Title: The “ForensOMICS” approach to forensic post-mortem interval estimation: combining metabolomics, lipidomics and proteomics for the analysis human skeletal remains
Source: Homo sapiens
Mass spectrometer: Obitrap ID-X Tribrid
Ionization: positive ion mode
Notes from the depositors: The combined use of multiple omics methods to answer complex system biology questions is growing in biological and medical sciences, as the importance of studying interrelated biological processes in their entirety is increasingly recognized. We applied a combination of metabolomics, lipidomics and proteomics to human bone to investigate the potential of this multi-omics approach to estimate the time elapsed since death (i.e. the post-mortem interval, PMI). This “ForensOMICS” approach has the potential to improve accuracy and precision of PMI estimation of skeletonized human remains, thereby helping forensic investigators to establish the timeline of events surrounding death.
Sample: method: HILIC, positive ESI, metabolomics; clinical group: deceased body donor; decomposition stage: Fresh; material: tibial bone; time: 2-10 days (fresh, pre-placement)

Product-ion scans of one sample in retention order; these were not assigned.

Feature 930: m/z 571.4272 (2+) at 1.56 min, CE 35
ProductMz | intensity
:--- | :---
117.0905 | 10.7
133.0853 | 67.9
173.4606 | 100.0
177.1114 | 33.2
221.1376 | 15.8
253.9255 | 12.0
368.1478 | 10.9
382.9086 | 13.3
428.7631 | 14.5
556.2704 | 10.9
563.4147 | 12.4
665.5898 | 12.8
951.5288 | 12.1
967.7554 | 12.8

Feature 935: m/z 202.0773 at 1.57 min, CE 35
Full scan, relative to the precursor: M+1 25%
ProductMz | intensity
:--- | :---
62.0807 | 3.1
117.2986 | 2.9
119.3849 | 2.9
131.3298 | 2.9
134.5073 | 2.9
173.4248 | 3.3
173.4569 | 5.5
173.4640 | 3.5
202.0768 | 100.0

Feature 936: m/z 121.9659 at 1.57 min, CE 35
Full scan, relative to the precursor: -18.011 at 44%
ProductMz | intensity
:--- | :---
53.0735 | 63.7
80.0490 | 100.0
91.0489 | 68.1
93.0569 | 54.9

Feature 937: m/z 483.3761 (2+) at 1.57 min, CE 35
ProductMz | intensity
:--- | :---
133.0851 | 100.0
173.4561 | 74.3
177.1116 | 44.0
199.1242 | 34.5
234.2787 | 35.3
251.4616 | 35.3
283.1732 | 55.1
300.3829 | 35.6
340.2094 | 41.3
360.9606 | 39.6
387.9093 | 37.2
460.6041 | 35.0
500.0193 | 36.6
727.6408 | 39.4

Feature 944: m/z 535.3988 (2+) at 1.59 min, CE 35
ProductMz | intensity
:--- | :---
133.0853 | 7.3
149.0443 | 10.1
167.0548 | 13.7
173.4600 | 38.3
223.0625 | 5.3
281.0503 | 12.7
299.0606 | 100.0
338.1932 | 4.8
344.9758 | 16.9
359.0276 | 11.6
415.0360 | 21.4
435.8716 | 4.5
503.1065 | 28.8
519.1362 | 7.6

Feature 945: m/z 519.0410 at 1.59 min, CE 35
ProductMz | intensity
:--- | :---
89.0593 | 100.0
152.9400 | 55.8
177.1113 | 64.4
273.9653 | 68.5
336.2441 | 61.5
424.8611 | 77.4
434.8227 | 55.6

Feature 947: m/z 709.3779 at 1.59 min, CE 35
ProductMz | intensity
:--- | :---
327.0795 | 11.8
328.0828 | 6.6
383.1433 | 20.3
384.1466 | 21.6
439.2060 | 29.0
440.2090 | 37.2
495.2686 | 48.2
496.2722 | 100.0
551.3311 | 14.9
552.3343 | 52.3
607.3934 | 5.9
608.3976 | 45.4
663.4567 | 3.6
664.4607 | 74.5

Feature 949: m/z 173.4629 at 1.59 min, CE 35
ProductMz | intensity
:--- | :---
66.6439 | 8.9
73.5536 | 8.4
77.6428 | 8.7
82.7579 | 8.3
82.7628 | 8.9
99.9692 | 8.8
124.7994 | 9.9
135.3330 | 9.8
173.4592 | 100.0

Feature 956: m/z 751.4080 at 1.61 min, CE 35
ProductMz | intensity
:--- | :---
488.1842 | 2.0
654.3197 | 2.3
694.3500 | 20.5
709.3775 | 6.3
710.3814 | 100.0
751.4072 | 7.5

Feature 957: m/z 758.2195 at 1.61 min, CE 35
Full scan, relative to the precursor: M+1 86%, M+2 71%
ProductMz | intensity
:--- | :---
91.0569 | 25.9
149.0442 | 27.6
167.0547 | 28.9
225.0423 | 27.1
239.0941 | 25.0
281.0500 | 24.3
299.0608 | 100.0
300.0615 | 63.5
344.9755 | 25.1
359.0277 | 46.7
360.0280 | 22.5
416.0374 | 26.4
430.0888 | 25.1
504.1077 | 33.5

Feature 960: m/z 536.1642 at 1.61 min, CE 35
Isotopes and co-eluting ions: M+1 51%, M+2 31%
ProductMz | intensity
:--- | :---
73.0464 | 8.5
91.0569 | 10.8
149.0442 | 18.4
167.0547 | 20.6
223.0627 | 4.3
225.0421 | 4.4
239.0940 | 6.1
281.0501 | 20.8
283.0294 | 8.1
299.0606 | 100.0
344.9755 | 21.1
359.0276 | 9.8
415.0358 | 20.5
503.1062 | 18.1

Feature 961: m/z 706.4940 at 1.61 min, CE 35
ProductMz | intensity
:--- | :---
88.8697 | 8.0
161.9521 | 7.9
175.2091 | 7.9
203.2422 | 7.9
222.8758 | 7.1
242.7941 | 9.0
283.2642 | 10.5
327.0799 | 26.9
383.1432 | 44.8
439.2059 | 57.3
495.2689 | 96.3
551.3314 | 46.2
607.3949 | 68.0
663.4573 | 100.0

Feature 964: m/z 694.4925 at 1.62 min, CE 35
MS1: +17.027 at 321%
ProductMz | intensity
:--- | :---
92.9500 | 10.6
192.9094 | 11.2
255.2332 | 12.0
327.0787 | 12.4
383.1405 | 34.8
393.4000 | 10.3
439.2029 | 54.8
448.7295 | 11.6
473.4840 | 13.9
495.2648 | 100.0
551.3260 | 37.8
567.0904 | 14.1
607.3890 | 64.3
663.4515 | 68.7

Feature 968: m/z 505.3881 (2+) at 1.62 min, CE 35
ProductMz | intensity
:--- | :---
133.0852 | 100.0
147.3434 | 27.5
147.3533 | 42.3
147.3630 | 40.5
147.3724 | 25.0
154.3185 | 20.8
173.4583 | 40.1
177.1111 | 43.4
177.2271 | 21.6
199.1241 | 33.6
221.1369 | 34.9
362.2208 | 60.7
466.4219 | 24.3
929.9250 | 27.8

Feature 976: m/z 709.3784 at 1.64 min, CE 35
ProductMz | intensity
:--- | :---
327.0797 | 17.6
328.0830 | 9.5
383.1432 | 29.0
384.1470 | 27.6
439.2061 | 36.1
440.2093 | 46.0
495.2690 | 48.7
496.2723 | 100.0
551.3315 | 15.7
552.3347 | 50.3
607.3943 | 5.7
608.3979 | 40.0
663.4572 | 4.2
664.4608 | 57.9

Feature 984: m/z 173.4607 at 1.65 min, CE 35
ProductMz | intensity
:--- | :---
50.3063 | 7.1
55.6776 | 6.8
56.0285 | 7.5
59.1749 | 7.2
173.4604 | 100.0

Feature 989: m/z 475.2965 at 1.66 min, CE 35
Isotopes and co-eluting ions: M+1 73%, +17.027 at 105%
ProductMz | intensity
:--- | :---
157.1433 | 5.6
244.2806 | 4.6
251.0459 | 100.0
307.1083 | 82.8
363.1711 | 97.9
363.1924 | 6.6
419.2340 | 30.4
456.9413 | 5.4
459.0478 | 5.4

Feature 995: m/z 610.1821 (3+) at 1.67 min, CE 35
ProductMz | intensity
:--- | :---
149.0442 | 6.5
173.4591 | 11.7
221.0835 | 9.1
239.0940 | 19.8
285.0085 | 23.5
285.2776 | 16.0
299.0605 | 23.0
343.3196 | 17.8
355.0689 | 100.0
373.0800 | 5.7
415.0356 | 7.4
418.9943 | 11.1
593.4955 | 19.8
610.1813 | 41.6

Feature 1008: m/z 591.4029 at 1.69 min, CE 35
ProductMz | intensity
:--- | :---
89.0591 | 100.0
95.1252 | 68.6
96.8882 | 64.0
105.0992 | 79.5
108.9725 | 70.3
158.1051 | 59.6
198.9808 | 72.2
276.0043 | 62.8
343.4081 | 76.0
444.2659 | 64.8
462.2552 | 88.2

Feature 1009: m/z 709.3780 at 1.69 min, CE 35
ProductMz | intensity
:--- | :---
327.0795 | 11.3
328.0827 | 7.7
383.1432 | 18.2
384.1467 | 19.5
439.2059 | 22.7
440.2090 | 29.6
495.2686 | 36.3
496.2720 | 62.5
551.3311 | 11.4
552.3347 | 39.5
607.3941 | 10.0
608.3975 | 48.7
663.4578 | 5.6
664.4606 | 100.0

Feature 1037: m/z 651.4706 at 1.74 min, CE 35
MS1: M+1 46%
ProductMz | intensity
:--- | :---
89.0592 | 5.9
98.9836 | 10.1
123.0316 | 2.3
189.0859 | 2.2
203.1059 | 15.6
204.1095 | 9.1
224.1293 | 2.1
259.1683 | 100.0
260.1717 | 68.5
375.3002 | 21.3
376.3033 | 29.5
402.2817 | 2.6
634.4643 | 44.5
635.3889 | 2.4

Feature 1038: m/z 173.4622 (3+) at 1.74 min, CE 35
ProductMz | intensity
:--- | :---
85.6240 | 9.3
91.0537 | 20.0
104.9288 | 8.3
105.0693 | 12.2
117.0692 | 16.3
119.0849 | 10.8
131.0849 | 100.0
145.1005 | 29.2
147.3389 | 8.5
147.3485 | 11.7
147.3600 | 15.1
147.3696 | 9.1
147.3787 | 11.0
517.9841 | 8.6

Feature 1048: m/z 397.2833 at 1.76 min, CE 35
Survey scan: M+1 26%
ProductMz | intensity
:--- | :---
68.9822 | 80.5
74.0112 | 67.4
95.0851 | 73.4
105.0636 | 64.7
174.8319 | 83.6
216.8125 | 74.8
230.1742 | 100.0
285.8763 | 73.0
285.8997 | 72.4
314.8345 | 89.9

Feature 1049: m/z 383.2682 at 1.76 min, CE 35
ProductMz | intensity
:--- | :---
74.0374 | 77.6
126.0560 | 92.0
179.0490 | 100.0
185.1813 | 82.5
211.9933 | 74.6

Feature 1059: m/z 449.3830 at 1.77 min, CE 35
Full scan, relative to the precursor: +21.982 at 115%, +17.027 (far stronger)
ProductMz | intensity
:--- | :---
89.0593 | 100.0
100.0019 | 62.8
320.3148 | 66.8
332.3099 | 68.5
376.2426 | 63.8
387.9328 | 63.6
437.3507 | 64.6

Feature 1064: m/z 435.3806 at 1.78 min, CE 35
ProductMz | intensity
:--- | :---
71.0851 | 42.3
87.0433 | 57.7
100.9977 | 38.2
245.0761 | 59.2
355.2813 | 100.0
377.6888 | 49.6

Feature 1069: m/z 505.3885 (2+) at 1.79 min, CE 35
ProductMz | intensity
:--- | :---
133.0853 | 100.0
173.4609 | 8.7
177.1116 | 53.2
199.1246 | 20.9
221.1378 | 28.1
243.1509 | 9.6
341.3414 | 8.9
362.2223 | 41.2
459.2805 | 9.3
503.3068 | 15.9
547.3322 | 15.8
591.3588 | 13.8
635.3851 | 12.3
652.4108 | 9.7

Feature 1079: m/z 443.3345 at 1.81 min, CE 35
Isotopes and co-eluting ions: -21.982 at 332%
ProductMz | intensity
:--- | :---
232.9104 | 6.6
443.3332 | 100.0

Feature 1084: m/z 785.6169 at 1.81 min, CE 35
ProductMz | intensity
:--- | :---
87.0435 | 46.0
87.8750 | 47.2
89.0593 | 63.2
125.9578 | 61.2
161.1263 | 77.5
183.8085 | 89.2
187.0147 | 79.4
200.2330 | 82.9
233.9692 | 85.7
283.1728 | 100.0
444.8447 | 97.5

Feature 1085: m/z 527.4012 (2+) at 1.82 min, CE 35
ProductMz | intensity
:--- | :---
133.0852 | 100.0
173.4599 | 12.3
177.1113 | 45.4
199.1244 | 17.3
221.1376 | 37.5
341.3400 | 12.0
384.2348 | 30.7
384.7367 | 16.8
510.4075 | 13.2
518.8878 | 16.8
547.3315 | 15.5
635.3823 | 12.8
679.4089 | 13.0
696.4371 | 12.7

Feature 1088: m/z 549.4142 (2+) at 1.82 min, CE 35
ProductMz | intensity
:--- | :---
117.0904 | 8.3
133.0852 | 100.0
134.0886 | 7.0
155.0983 | 9.3
173.4583 | 18.6
177.1113 | 46.7
199.1244 | 8.7
221.1374 | 24.6
353.2162 | 6.7
406.2477 | 17.7
547.3299 | 6.9
591.3595 | 7.3
679.4089 | 6.6
860.6641 | 7.0

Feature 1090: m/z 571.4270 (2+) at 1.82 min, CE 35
ProductMz | intensity
:--- | :---
117.0904 | 14.1
131.0697 | 9.1
133.0853 | 100.0
177.1114 | 54.5
199.1246 | 13.3
221.1376 | 28.8
243.1507 | 8.3
265.1639 | 9.1
341.3404 | 8.8
428.2611 | 13.1
554.4343 | 9.8
562.9152 | 8.5
591.3572 | 8.9
635.3842 | 9.2

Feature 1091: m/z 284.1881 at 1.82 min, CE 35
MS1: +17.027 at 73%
ProductMz | intensity
:--- | :---
91.0536 | 90.9
128.1316 | 100.0
142.0766 | 88.1
149.0955 | 97.3
224.8463 | 89.5

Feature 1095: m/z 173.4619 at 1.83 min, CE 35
ProductMz | intensity
:--- | :---
50.0181 | 26.6
57.0695 | 43.5
59.0489 | 100.0
61.9446 | 26.5
72.0440 | 61.8
83.0492 | 27.5
103.8953 | 26.6
161.8162 | 26.7

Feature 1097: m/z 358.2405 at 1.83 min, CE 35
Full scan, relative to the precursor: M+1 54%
ProductMz | intensity
:--- | :---
67.9392 | 76.2
81.0698 | 83.3
107.0850 | 93.7
149.9754 | 82.6
209.7670 | 100.0
218.1387 | 81.2
224.9623 | 81.5
281.8957 | 75.5
305.2090 | 78.4

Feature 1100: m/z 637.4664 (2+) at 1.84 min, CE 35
ProductMz | intensity
:--- | :---
117.0904 | 13.9
133.0853 | 100.0
173.4596 | 17.8
177.1114 | 49.4
199.1245 | 11.5
221.1375 | 25.9
243.1506 | 10.7
265.1637 | 14.6
341.3407 | 12.9
385.3672 | 12.3
628.9531 | 14.5
629.4550 | 11.8
637.4666 | 11.7
784.4867 | 10.8

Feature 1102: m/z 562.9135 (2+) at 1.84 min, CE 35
ProductMz | intensity
:--- | :---
117.0904 | 12.0
131.0698 | 12.3
133.0853 | 100.0
173.4598 | 31.3
177.1114 | 65.2
199.1244 | 25.8
219.7374 | 10.7
221.1373 | 31.5
283.1725 | 12.2
309.1891 | 12.3
327.7918 | 10.9
387.1175 | 12.5
433.6629 | 12.5
594.6079 | 13.2

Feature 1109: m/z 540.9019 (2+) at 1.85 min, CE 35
ProductMz | intensity
:--- | :---
103.0385 | 9.1
133.0853 | 100.0
147.3415 | 8.2
147.3511 | 10.2
147.3624 | 10.9
173.4599 | 11.3
177.1113 | 41.3
221.1372 | 14.6
241.2154 | 36.3
255.2305 | 9.7
327.2003 | 60.7
523.3806 | 13.6
523.4193 | 41.5
524.4225 | 13.6

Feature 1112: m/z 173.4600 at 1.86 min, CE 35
ProductMz | intensity
:--- | :---
54.9868 | 66.5
57.0695 | 78.6
62.9671 | 64.3
72.0440 | 100.0

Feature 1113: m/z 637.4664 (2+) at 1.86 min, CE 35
ProductMz | intensity
:--- | :---
117.0904 | 22.5
133.0853 | 100.0
134.0887 | 26.4
173.4575 | 24.1
177.1113 | 45.7
178.1149 | 16.3
199.1243 | 13.3
221.1375 | 24.3
630.4581 | 26.8
638.9702 | 17.2
994.7512 | 10.3
1039.7770 | 10.4
1083.8051 | 11.3
1127.8240 | 12.5

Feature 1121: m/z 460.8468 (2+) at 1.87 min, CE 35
ProductMz | intensity
:--- | :---
133.0852 | 48.5
133.0903 | 9.4
147.3403 | 7.5
147.3505 | 10.7
147.3611 | 10.7
147.3713 | 9.3
173.4582 | 12.1
177.1111 | 19.6
195.1222 | 14.3
196.1254 | 14.3
364.3131 | 100.0
459.2800 | 8.4
751.5349 | 8.5
918.9067 | 7.6

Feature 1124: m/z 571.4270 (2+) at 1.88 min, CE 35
ProductMz | intensity
:--- | :---
117.0904 | 15.4
133.0853 | 100.0
173.4584 | 59.8
177.1113 | 57.6
199.1240 | 8.9
221.1375 | 17.9
243.1505 | 11.2
341.3405 | 16.7
436.7729 | 12.0
564.3595 | 8.8
635.3796 | 9.2
696.4299 | 10.6
723.4358 | 9.2
740.4559 | 8.7

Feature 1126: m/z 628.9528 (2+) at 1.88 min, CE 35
ProductMz | intensity
:--- | :---
133.0853 | 100.0
173.4619 | 95.0
177.1116 | 33.4
221.1385 | 13.1
241.2150 | 38.0
415.2527 | 38.1
432.5913 | 15.4
599.6588 | 12.0
609.6343 | 12.5
611.4706 | 65.5
612.4787 | 12.1
627.2275 | 12.5
802.9921 | 12.8
1122.2563 | 13.1

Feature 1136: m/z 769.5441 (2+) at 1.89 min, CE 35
ProductMz | intensity
:--- | :---
131.0697 | 8.8
133.0853 | 100.0
134.0886 | 13.7
173.4619 | 26.1
177.1113 | 45.9
199.1242 | 8.7
221.1377 | 15.0
221.6389 | 8.9
243.6521 | 9.3
341.3405 | 11.8
385.3683 | 10.3
761.5332 | 14.7
762.0339 | 22.6
1301.9200 | 8.8

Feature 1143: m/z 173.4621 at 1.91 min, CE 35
ProductMz | intensity
:--- | :---
50.9384 | 67.0
57.0695 | 67.2
70.9534 | 68.5
121.8733 | 81.6
130.1582 | 100.0
157.0262 | 61.1
165.1174 | 64.6

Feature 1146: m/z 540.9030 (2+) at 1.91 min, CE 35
ProductMz | intensity
:--- | :---
133.0853 | 100.0
147.3444 | 12.1
147.3554 | 15.2
147.3647 | 10.7
173.4584 | 12.6
177.1113 | 37.9
199.1243 | 15.4
221.1378 | 24.0
309.1883 | 11.0
327.2016 | 21.4
353.2142 | 10.7
523.4180 | 11.4
547.3293 | 17.9
635.3837 | 13.5

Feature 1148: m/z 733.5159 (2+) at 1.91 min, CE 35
ProductMz | intensity
:--- | :---
131.0696 | 9.7
133.0853 | 100.0
173.4571 | 38.7
173.4666 | 9.8
177.1115 | 50.5
199.1247 | 8.8
221.1376 | 27.6
313.3093 | 12.1
357.3360 | 10.4
725.5036 | 18.9
960.5966 | 8.8
1004.6171 | 8.6
1140.8138 | 12.9
1184.8387 | 8.5

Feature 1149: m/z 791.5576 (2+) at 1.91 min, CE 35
ProductMz | intensity
:--- | :---
133.0853 | 100.0
134.0887 | 10.4
173.4574 | 63.1
177.1115 | 57.6
199.1250 | 16.5
221.1379 | 20.7
297.3127 | 8.7
341.3412 | 11.5
783.5452 | 12.3
784.0490 | 16.7
1049.6407 | 9.1
1125.8357 | 10.9
1345.9600 | 12.2
1435.0122 | 9.8

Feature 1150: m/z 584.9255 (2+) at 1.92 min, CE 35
ProductMz | intensity
:--- | :---
116.0520 | 18.7
133.0852 | 100.0
156.1375 | 15.2
172.1146 | 76.2
173.4589 | 41.3
177.1113 | 47.2
221.1374 | 35.9
337.1363 | 30.3
371.2273 | 27.7
507.7944 | 13.6
567.4442 | 14.7
679.4078 | 16.9
710.2446 | 14.1
1058.1641 | 13.7

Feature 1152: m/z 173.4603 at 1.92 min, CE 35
ProductMz | intensity
:--- | :---
57.0696 | 89.3
60.6081 | 42.0
61.5069 | 47.2
65.5615 | 43.0
69.2718 | 49.9
69.5833 | 48.2
88.2817 | 47.6
147.3384 | 55.9
147.3478 | 77.4
147.3577 | 100.0
147.3689 | 71.3
147.3771 | 44.5
164.5632 | 42.0
173.4578 | 79.0

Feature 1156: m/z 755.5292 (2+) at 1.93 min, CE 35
ProductMz | intensity
:--- | :---
133.0853 | 100.0
173.4564 | 25.5
173.4660 | 11.7
177.1114 | 50.5
221.1374 | 25.7
265.1633 | 10.4
309.1897 | 9.3
313.3092 | 16.4
353.2165 | 12.0
357.3354 | 14.3
747.0146 | 11.2
747.5178 | 18.1
755.5283 | 26.6
1229.8643 | 8.9

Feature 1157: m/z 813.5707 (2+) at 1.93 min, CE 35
ProductMz | intensity
:--- | :---
173.4583 | 73.8
177.1113 | 100.0
199.1243 | 18.9
221.1376 | 44.0
229.6503 | 24.5
265.1633 | 22.8
309.1902 | 17.8
341.3402 | 20.8
385.3668 | 31.1
805.0561 | 21.0
805.5580 | 34.9
813.5698 | 87.5
1092.6702 | 21.1
1257.8966 | 19.1

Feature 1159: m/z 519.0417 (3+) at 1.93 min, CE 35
ProductMz | intensity
:--- | :---
133.0852 | 100.0
147.3587 | 12.9
147.3676 | 8.2
173.4589 | 14.1
177.1112 | 39.4
221.1376 | 26.6
239.1472 | 11.9
283.1738 | 12.3
421.3528 | 13.6
422.3549 | 30.5
437.8484 | 8.4
503.3060 | 9.1
652.4103 | 8.9
1242.7684 | 8.5

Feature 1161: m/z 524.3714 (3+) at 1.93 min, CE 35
ProductMz | intensity
:--- | :---
133.0853 | 100.0
173.4574 | 73.1
177.1113 | 51.3
199.1244 | 20.6
221.1376 | 35.0
243.1495 | 16.2
254.3989 | 9.8
283.1749 | 13.0
313.3089 | 16.6
350.0275 | 10.3
447.3933 | 9.6
507.4268 | 11.6
591.3588 | 14.0
876.6598 | 13.2

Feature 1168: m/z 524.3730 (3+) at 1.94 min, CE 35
ProductMz | intensity
:--- | :---
133.0852 | 100.0
146.0926 | 6.3
155.0984 | 12.0
173.4551 | 25.1
173.4644 | 31.8
177.1114 | 47.0
199.1242 | 18.8
221.1372 | 29.1
239.1482 | 6.1
265.1639 | 9.5
283.1748 | 9.0
313.3087 | 13.2
441.2686 | 6.0
635.3845 | 6.6

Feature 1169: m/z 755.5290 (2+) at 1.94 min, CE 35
ProductMz | intensity
:--- | :---
133.0852 | 100.0
134.0888 | 12.5
173.4581 | 53.7
177.1114 | 30.1
178.1147 | 10.1
221.1376 | 18.5
265.1630 | 7.7
309.1894 | 7.3
313.3085 | 11.6
502.1627 | 8.2
748.0211 | 16.3
757.0337 | 55.4
1006.6224 | 11.5
1274.8988 | 15.0

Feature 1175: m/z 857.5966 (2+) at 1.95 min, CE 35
ProductMz | intensity
:--- | :---
173.4624 | 100.0
177.1113 | 80.9
199.1247 | 15.7
221.1376 | 28.2
243.1504 | 22.0
251.6637 | 17.7
265.1633 | 14.3
341.3405 | 25.0
385.3688 | 18.7
399.8179 | 15.2
849.5772 | 28.4
850.0831 | 35.3
859.1026 | 16.2
1301.9304 | 17.1

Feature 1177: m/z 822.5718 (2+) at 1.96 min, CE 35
ProductMz | intensity
:--- | :---
147.3524 | 23.2
147.3610 | 24.6
147.3708 | 18.4
147.3799 | 17.2
173.4569 | 14.6
177.1113 | 59.7
221.1375 | 32.4
813.5571 | 22.3
814.0530 | 31.1
822.5767 | 100.0
1164.7035 | 15.0
1181.7253 | 15.5
1273.8641 | 14.5
1317.9275 | 17.4

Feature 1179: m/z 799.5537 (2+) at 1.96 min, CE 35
ProductMz | intensity
:--- | :---
133.0852 | 100.0
173.4587 | 13.6
177.1114 | 64.9
199.1244 | 14.4
221.1370 | 27.2
313.3091 | 14.4
357.3358 | 13.6
397.2421 | 11.8
791.0411 | 18.0
791.5422 | 23.7
799.5557 | 29.5
1093.6738 | 14.2
1181.7168 | 11.9
1273.8959 | 11.2

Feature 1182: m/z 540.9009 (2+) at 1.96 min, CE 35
ProductMz | intensity
:--- | :---
119.0313 | 7.1
133.0852 | 55.5
142.7177 | 7.2
163.6457 | 9.1
172.5414 | 9.1
173.4604 | 100.0
177.1111 | 22.9
190.7045 | 10.8
221.1374 | 14.9
229.4512 | 10.1
660.0023 | 12.4
716.8737 | 11.6
827.7870 | 12.4
890.5422 | 10.6

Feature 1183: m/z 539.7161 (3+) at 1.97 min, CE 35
ProductMz | intensity
:--- | :---
152.0800 | 11.2
155.0984 | 12.9
173.4541 | 20.4
173.4631 | 89.9
177.1113 | 100.0
199.1245 | 22.0
221.1375 | 30.7
241.9572 | 12.0
265.1629 | 13.8
379.0427 | 13.5
556.3610 | 10.5
591.3519 | 15.1
613.3767 | 14.2
627.5130 | 10.6

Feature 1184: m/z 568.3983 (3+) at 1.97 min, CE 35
ProductMz | intensity
:--- | :---
147.3683 | 9.5
155.0985 | 16.7
173.4587 | 10.9
177.1113 | 100.0
199.1243 | 15.9
221.1373 | 48.6
221.6386 | 9.5
229.6507 | 10.4
243.1507 | 15.8
265.1637 | 11.8
283.1741 | 15.1
313.3070 | 12.1
353.2159 | 12.8
357.3345 | 10.1

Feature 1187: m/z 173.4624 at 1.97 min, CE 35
ProductMz | intensity
:--- | :---
52.8982 | 77.9
53.0820 | 100.0
57.9879 | 92.6
59.9454 | 87.6
74.9110 | 75.7

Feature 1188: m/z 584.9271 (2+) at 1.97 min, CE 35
ProductMz | intensity
:--- | :---
133.0852 | 93.1
172.0672 | 9.5
172.1150 | 26.3
173.4587 | 100.0
177.1115 | 44.3
199.1236 | 10.2
202.0718 | 11.8
221.1371 | 15.9
285.7236 | 10.3
506.8022 | 10.2
1007.6241 | 10.2
1066.0328 | 9.4
1086.2700 | 10.5
1088.4369 | 11.1

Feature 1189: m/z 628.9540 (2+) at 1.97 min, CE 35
ProductMz | intensity
:--- | :---
117.0903 | 13.8
133.0852 | 100.0
147.3569 | 12.6
147.3665 | 12.6
155.0983 | 10.0
173.4626 | 13.5
177.1114 | 40.3
199.1243 | 11.0
221.1370 | 17.9
297.3144 | 11.0
337.1764 | 13.3
353.2169 | 11.0
377.5031 | 10.2
1212.8682 | 16.6

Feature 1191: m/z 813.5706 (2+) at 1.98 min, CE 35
ProductMz | intensity
:--- | :---
173.4601 | 76.2
177.1113 | 100.0
199.1243 | 31.1
221.1375 | 34.4
243.1506 | 21.9
283.1745 | 28.2
341.3407 | 20.3
385.3684 | 22.9
805.5568 | 31.9
806.0585 | 34.0
815.0738 | 21.6
1093.6692 | 27.9
1213.8704 | 19.4
1257.9041 | 21.9

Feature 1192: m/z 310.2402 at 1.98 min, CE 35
ProductMz | intensity
:--- | :---
59.0487 | 100.0
71.9139 | 34.0
81.0696 | 55.9
105.0183 | 34.3
105.9544 | 36.6
106.9089 | 36.7
231.8036 | 32.9
232.8628 | 33.0
270.9910 | 35.3
301.3690 | 33.8

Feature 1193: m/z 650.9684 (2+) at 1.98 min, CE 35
ProductMz | intensity
:--- | :---
117.0903 | 16.0
133.0852 | 100.0
173.4591 | 42.8
177.1112 | 49.4
199.1243 | 21.0
221.1375 | 26.4
283.1748 | 7.8
309.1906 | 8.1
341.3405 | 8.4
397.2412 | 6.8
570.4544 | 7.2
679.4109 | 8.0
1124.8250 | 7.5
1256.8998 | 12.4

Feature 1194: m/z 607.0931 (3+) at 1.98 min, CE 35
ProductMz | intensity
:--- | :---
173.4568 | 100.0
173.4661 | 32.8
177.1113 | 85.7
199.1236 | 15.3
207.6376 | 13.9
221.1378 | 51.0
243.1517 | 13.7
283.2617 | 20.3
472.2855 | 18.8
480.7981 | 17.3
591.3565 | 83.3
599.9304 | 17.9
631.0974 | 14.5
1169.8416 | 16.2

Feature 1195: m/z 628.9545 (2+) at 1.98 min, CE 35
ProductMz | intensity
:--- | :---
117.0904 | 12.1
133.0852 | 100.0
134.0885 | 7.6
147.3433 | 7.9
147.3539 | 11.2
147.3644 | 8.8
155.0982 | 8.3
173.4633 | 12.4
177.1113 | 31.9
221.1372 | 19.9
243.1504 | 9.3
361.5702 | 7.6
1212.8706 | 24.3
1213.8754 | 12.0

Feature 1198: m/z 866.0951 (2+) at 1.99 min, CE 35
ProductMz | intensity
:--- | :---
158.2551 | 8.1
173.4588 | 100.0
177.1114 | 35.6
221.1375 | 14.8
265.1636 | 8.8
313.3074 | 9.2
405.7746 | 8.2
451.9656 | 8.0
586.7604 | 8.9
666.9930 | 7.9
691.9976 | 7.8
857.5865 | 15.5
866.0928 | 58.7
1001.9059 | 8.5

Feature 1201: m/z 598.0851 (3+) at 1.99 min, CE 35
ProductMz | intensity
:--- | :---
147.3588 | 41.3
147.3671 | 26.2
173.4600 | 46.1
177.1115 | 100.0
199.1245 | 37.1
221.1371 | 82.8
283.1738 | 25.6
357.3362 | 26.4
515.1785 | 19.3
735.7959 | 21.9
846.8037 | 21.8
1435.6580 | 19.3
1525.1111 | 20.8
1650.7684 | 21.5

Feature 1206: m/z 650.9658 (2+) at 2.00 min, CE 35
ProductMz | intensity
:--- | :---
117.0902 | 15.2
133.0852 | 100.0
173.4550 | 33.6
173.4646 | 40.9
177.1113 | 53.1
199.1249 | 9.7
221.1374 | 31.2
283.1739 | 9.2
327.2000 | 13.1
341.3409 | 12.7
397.2440 | 8.9
419.6341 | 9.6
1185.2008 | 10.5
1256.9012 | 15.8

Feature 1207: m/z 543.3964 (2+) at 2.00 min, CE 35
ProductMz | intensity
:--- | :---
105.0695 | 19.8
133.0853 | 100.0
134.0886 | 19.3
173.4600 | 69.4
177.1113 | 32.3
199.1246 | 19.3
209.3041 | 18.3
221.1372 | 21.9
231.4656 | 17.1
232.5096 | 17.0
243.1514 | 20.2
336.4106 | 17.6
797.6886 | 16.5
991.7208 | 19.1

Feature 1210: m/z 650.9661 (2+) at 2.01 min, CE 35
ProductMz | intensity
:--- | :---
117.0905 | 11.5
131.0697 | 7.5
133.0852 | 100.0
173.4565 | 36.3
173.4661 | 16.5
177.1113 | 52.2
199.1244 | 13.2
221.1373 | 25.1
283.1742 | 11.4
309.1896 | 7.7
327.2005 | 9.9
341.3408 | 10.0
353.2159 | 8.1
767.4635 | 8.0

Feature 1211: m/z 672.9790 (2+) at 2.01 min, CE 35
ProductMz | intensity
:--- | :---
131.0698 | 11.1
133.0852 | 99.0
173.4530 | 20.2
173.4625 | 100.0
177.1113 | 53.7
221.1373 | 28.0
297.3162 | 10.8
341.3404 | 17.3
392.2460 | 12.0
641.2880 | 12.5
735.4615 | 12.0
1091.2971 | 11.2
1238.3920 | 11.1
1300.9141 | 13.0

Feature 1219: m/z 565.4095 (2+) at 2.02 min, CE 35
ProductMz | intensity
:--- | :---
117.0901 | 18.4
133.0852 | 100.0
134.0883 | 20.7
173.4560 | 61.9
173.4651 | 36.5
177.1113 | 68.1
199.1242 | 18.2
221.1378 | 20.2
243.1499 | 37.4
273.6772 | 17.9
408.8980 | 18.3
549.4327 | 26.1
556.4865 | 18.2
725.8602 | 20.6

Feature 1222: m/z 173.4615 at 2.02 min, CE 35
ProductMz | intensity
:--- | :---
50.7306 | 11.2
50.7349 | 8.1
52.5799 | 8.1
55.9464 | 8.3
63.0461 | 8.6
66.7208 | 8.6
90.1674 | 8.7
90.3928 | 10.4
93.3675 | 9.7
107.3788 | 9.2
137.0827 | 8.7
137.6386 | 10.4
155.3582 | 11.3
173.4629 | 100.0

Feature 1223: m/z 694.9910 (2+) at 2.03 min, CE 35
ProductMz | intensity
:--- | :---
133.0852 | 100.0
173.4541 | 10.2
173.4634 | 42.7
177.1114 | 50.5
199.1242 | 14.2
221.1373 | 35.6
243.1521 | 8.0
283.1747 | 8.9
341.3409 | 12.3
385.3678 | 10.2
397.2429 | 6.9
502.0051 | 7.8
1063.8712 | 6.8
1344.9471 | 26.5

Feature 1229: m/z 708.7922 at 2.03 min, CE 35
ProductMz | intensity
:--- | :---
89.0597 | 62.5
133.0859 | 60.6
133.9421 | 29.2
177.1129 | 47.7
199.1247 | 28.7
247.7830 | 29.3
287.9208 | 28.2
324.1561 | 33.5
373.4156 | 29.7
383.1433 | 42.1
439.2064 | 75.1
495.2678 | 100.0
551.3286 | 37.5
663.4558 | 91.1

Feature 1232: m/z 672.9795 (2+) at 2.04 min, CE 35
ProductMz | intensity
:--- | :---
133.0854 | 100.0
147.3570 | 24.4
147.3673 | 17.4
173.4587 | 26.0
177.1114 | 42.3
221.1373 | 38.0
373.2055 | 14.6
646.1524 | 14.6
716.3559 | 14.7
896.3010 | 16.2
976.4324 | 16.3
1248.8888 | 17.4
1300.9215 | 17.6
1301.9236 | 31.8

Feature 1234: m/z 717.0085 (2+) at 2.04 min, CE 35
ProductMz | intensity
:--- | :---
133.0852 | 100.0
155.0986 | 12.2
173.4565 | 64.0
173.4659 | 27.8
177.1113 | 45.7
199.1238 | 11.9
221.1377 | 28.9
233.0910 | 9.6
385.3669 | 11.4
439.2260 | 9.9
624.6432 | 9.9
1084.1001 | 12.6
1294.5626 | 10.1
1381.4370 | 11.1

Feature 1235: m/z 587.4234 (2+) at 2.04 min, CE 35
ProductMz | intensity
:--- | :---
133.0852 | 84.1
173.4571 | 100.0
173.4662 | 32.8
177.1116 | 40.0
222.1842 | 12.9
234.9658 | 12.9
307.9227 | 11.7
310.9625 | 12.1
395.9914 | 14.2
419.5747 | 12.2
462.5195 | 11.7
883.8573 | 13.6
1014.3329 | 13.6
1078.1691 | 13.1

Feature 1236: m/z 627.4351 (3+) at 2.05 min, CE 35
ProductMz | intensity
:--- | :---
173.4568 | 100.0
173.4660 | 37.4
177.1115 | 22.0
213.2582 | 11.6
246.9153 | 12.1
375.4424 | 14.0
484.9274 | 12.9
511.7349 | 14.9
598.3753 | 11.8
622.0530 | 13.7
788.8960 | 12.8
1442.2874 | 13.1
1475.2618 | 15.2
1531.5543 | 15.2

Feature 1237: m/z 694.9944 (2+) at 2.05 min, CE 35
ProductMz | intensity
:--- | :---
133.0853 | 73.2
173.4608 | 100.0
177.1116 | 38.9
207.3319 | 8.7
221.1371 | 20.1
244.5148 | 7.8
263.4620 | 10.3
283.2624 | 11.3
585.6165 | 9.6
620.2469 | 10.7
679.4081 | 21.1
696.4998 | 19.0
872.5392 | 11.1
1219.7029 | 8.8

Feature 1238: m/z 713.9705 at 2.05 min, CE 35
ProductMz | intensity
:--- | :---
85.1012 | 9.4
87.0443 | 20.6
89.0599 | 100.0
90.0632 | 11.5
91.0640 | 7.5
117.0915 | 7.8
133.0862 | 59.7
134.0895 | 15.2
177.1125 | 22.4
178.1158 | 11.1
221.1391 | 8.3
321.0422 | 6.9
383.7842 | 7.0
499.4418 | 6.3

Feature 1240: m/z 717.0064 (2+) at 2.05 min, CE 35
ProductMz | intensity
:--- | :---
133.0853 | 100.0
173.4537 | 12.4
173.4628 | 76.2
177.1113 | 33.5
199.1241 | 10.0
221.1375 | 26.1
341.3406 | 14.0
353.2165 | 9.2
554.3052 | 8.7
909.5748 | 8.5
1168.8391 | 9.7
1169.8457 | 9.7
1232.2640 | 9.0
1388.9772 | 23.0

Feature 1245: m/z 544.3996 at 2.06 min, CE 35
ProductMz | intensity
:--- | :---
87.0440 | 49.6
89.0592 | 100.0
93.1251 | 43.9
122.9079 | 39.0
133.0854 | 49.3
148.1802 | 34.3
188.1429 | 48.6
203.8001 | 40.4

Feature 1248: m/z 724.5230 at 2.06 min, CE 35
ProductMz | intensity
:--- | :---
87.2567 | 11.6
102.9102 | 11.4
110.2927 | 13.2
173.4542 | 30.1
173.4638 | 100.0
174.2774 | 12.2
423.1299 | 14.6
459.8548 | 13.1

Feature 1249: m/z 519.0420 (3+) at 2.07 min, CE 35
ProductMz | intensity
:--- | :---
133.0853 | 100.0
173.4612 | 30.1
177.1114 | 62.9
199.1244 | 20.5
221.1375 | 35.0
243.1507 | 12.7
265.1636 | 12.9
283.1738 | 7.5
309.1898 | 8.2
341.3404 | 10.3
397.2429 | 7.5
547.3339 | 8.2
591.3572 | 9.6
696.4352 | 7.2

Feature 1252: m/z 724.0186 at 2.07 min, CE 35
ProductMz | intensity
:--- | :---
125.8901 | 82.6
135.9405 | 79.6
244.8176 | 80.3
307.6824 | 75.7
348.3856 | 100.0
364.1552 | 83.8
518.1837 | 82.5
698.5132 | 79.6
